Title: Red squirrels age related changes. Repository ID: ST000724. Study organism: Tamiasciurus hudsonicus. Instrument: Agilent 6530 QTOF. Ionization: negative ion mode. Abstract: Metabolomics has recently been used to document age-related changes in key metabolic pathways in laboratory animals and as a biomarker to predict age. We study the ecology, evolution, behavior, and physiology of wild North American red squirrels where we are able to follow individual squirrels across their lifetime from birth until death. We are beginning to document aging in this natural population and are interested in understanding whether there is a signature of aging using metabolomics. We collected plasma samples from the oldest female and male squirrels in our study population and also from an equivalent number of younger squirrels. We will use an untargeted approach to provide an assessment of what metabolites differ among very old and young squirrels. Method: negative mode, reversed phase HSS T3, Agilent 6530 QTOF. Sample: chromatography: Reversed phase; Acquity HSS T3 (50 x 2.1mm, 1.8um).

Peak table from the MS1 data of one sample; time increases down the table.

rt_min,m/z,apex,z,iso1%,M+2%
9.60,747.370,1.9e3,1,40,-
9.61,753.299,2.6e3,2,55,-
9.62,742.308,6.5e3,2,71,-
9.62,932.422,3.0e3,1,44,13
9.64,465.708,1.6e3,-,-,-
9.65,130.068,1.5e3,-,-,-
9.66,901.358,3.2e3,1,47,18
9.66,243.034,2.8e3,1,15,-
9.68,205.839,2.4e3,-,-,-
9.71,442.268,2.0e3,1,29,-
9.76,871.863,5.9e3,2,87,-
9.76,189.112,4.6e3,1,12,-
9.83,379.162,1.6e3,-,-,-
9.84,946.885,3.3e3,2,85,-
9.85,688.300,1.5e3,1,48,56
9.87,660.281,1.8e3,2,61,-
9.91,207.836,2.4e3,-,-,-
9.93,214.025,1.5e3,-,-,-
9.94,994.428,2.0e3,1,52,-
9.96,940.453,2.7e3,1,58,18
10.04,973.988,1.7e3,2,109,-
10.06,257.819,2.5e3,-,-,-
10.08,817.809,4.5e3,2,79,-
10.08,323.074,2.3e3,1,18,-
10.08,828.800,1.4e3,2,68,-
10.09,758.376,3.4e3,1,42,14
10.13,615.308,7.8e3,2,65,-
10.13,256.954,1.9e3,-,-,-
10.14,633.296,5.6e3,2,73,-
10.16,663.298,1.7e3,1,46,-
10.19,189.113,7.8e3,1,13,-
10.31,145.086,2.0e3,-,-,-
10.31,902.454,4.6e3,1,59,16
10.31,181.086,2.3e3,-,-,-
10.31,938.431,1.4e3,1,55,-
10.35,193.050,2.0e3,-,-,-
10.37,962.436,2.2e3,1,64,20
10.42,242.944,1.5e3,-,-,-
10.46,757.831,2.1e3,2,83,-
10.50,613.248,1.4e3,-,-,-
